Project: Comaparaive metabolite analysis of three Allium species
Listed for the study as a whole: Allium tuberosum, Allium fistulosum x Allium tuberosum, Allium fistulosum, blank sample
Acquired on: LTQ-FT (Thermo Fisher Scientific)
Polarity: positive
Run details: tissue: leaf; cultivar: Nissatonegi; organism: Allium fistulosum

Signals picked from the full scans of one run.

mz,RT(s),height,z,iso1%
379.040,2608,8.2e4,1,11
1137.638,2608,3.9e4,-,-
376.031,2608,3.5e4,-,-
810.902,2610,7.9e4,-,-
480.158,2610,6.7e4,-,-
540.940,2610,2.7e4,-,-
1136.969,2610,1.7e4,-,-
465.134,2610,1.7e4,-,-
554.186,2610,1.4e4,-,-
380.026,2610,1.4e4,-,-
1138.678,2612,4.1e4,-,-
463.120,2612,2.5e4,-,-
609.240,2612,1.9e4,-,-
541.617,2612,1.6e4,-,-
621.272,2614,2.7e4,-,-
1138.344,2616,9.0e4,-,-
315.093,2616,5.4e4,-,-
517.338,2616,1.6e4,-,-
611.157,2616,1.3e4,-,-
1124.649,2616,1.3e4,-,-
378.039,2618,4.8e4,-,-
376.032,2618,4.3e4,-,-
235.178,2618,3.9e4,-,-
378.029,2618,3.2e4,-,-
1137.972,2618,2.8e4,-,-
866.485,2618,2.5e4,2,121
625.277,2618,1.3e4,-,-
716.231,2618,1.2e4,-,-
1137.304,2620,4.5e4,1,35
1155.649,2620,2.0e4,-,-
553.262,2620,1.8e4,-,-
866.737,2622,3.4e4,2,88
389.103,2622,2.4e4,-,-
1408.459,2622,1.9e4,-,-
818.916,2622,1.7e4,-,-
480.151,2622,1.4e4,-,-
541.275,2624,1.5e4,-,-
791.531,2624,1.5e4,-,-
810.435,2626,4.7e4,-,-
308.001,2626,3.7e4,-,-
1061.315,2626,2.8e4,-,-
672.425,2626,2.5e4,-,-
813.465,2626,2.0e4,-,-
269.810,2626,1.8e4,-,-
249.206,2628,3.3e4,-,-
687.213,2628,2.8e4,-,-
482.154,2628,2.4e4,-,-
484.081,2628,2.1e4,-,-
453.039,2630,2.8e4,-,-
1138.381,2630,1.3e4,-,-
862.993,2632,1.6e4,-,-
521.138,2634,1.5e4,-,-
610.296,2638,3.4e4,-,-
391.111,2642,6.9e4,-,-
469.354,2642,5.9e4,-,-
1102.669,2642,1.5e4,-,-
1123.718,2644,1.6e4,-,-
607.265,2644,1.5e4,-,-
540.621,2644,1.3e4,-,-
309.998,2646,4.0e4,-,-
463.121,2646,3.5e4,-,-
1139.011,2646,1.8e4,-,-
345.282,2646,1.7e4,-,-
554.186,2646,1.4e4,-,-
778.509,2648,1.7e4,-,-
810.341,2648,1.5e4,-,-
537.142,2652,3.1e4,-,-
537.158,2652,2.0e4,-,-
811.380,2652,1.6e4,-,-
1138.048,2652,1.2e4,-,-
469.354,2654,5.7e4,-,-
343.266,2654,1.7e4,-,-
519.139,2656,5.3e4,-,-
540.605,2656,2.7e4,-,-
1056.342,2656,1.3e4,-,-
389.102,2658,2.2e4,-,-
1102.668,2660,1.3e4,-,-
236.184,2662,8.7e4,-,-
382.029,2662,2.9e4,-,-
485.265,2662,2.4e4,-,-
539.615,2662,2.0e4,-,-
269.811,2662,1.6e4,-,-
811.374,2662,1.6e4,-,-
810.842,2662,1.5e4,-,-
389.116,2664,4.9e4,-,-
359.747,2664,2.3e4,-,-
1139.618,2666,1.3e4,-,-
601.426,2667,1.9e4,-,-
376.032,2669,3.3e4,-,-
777.234,2669,1.6e4,-,-
392.109,2671,1.8e4,-,-
554.186,2671,1.3e4,-,-
628.209,2673,2.0e4,-,-
753.529,2673,1.7e4,-,-
464.121,2675,1.3e4,-,-
469.355,2677,6.8e4,-,-
485.265,2677,2.2e4,-,-
611.159,2677,1.7e4,-,-
297.137,2677,1.6e4,-,-
236.184,2679,9.9e4,-,-
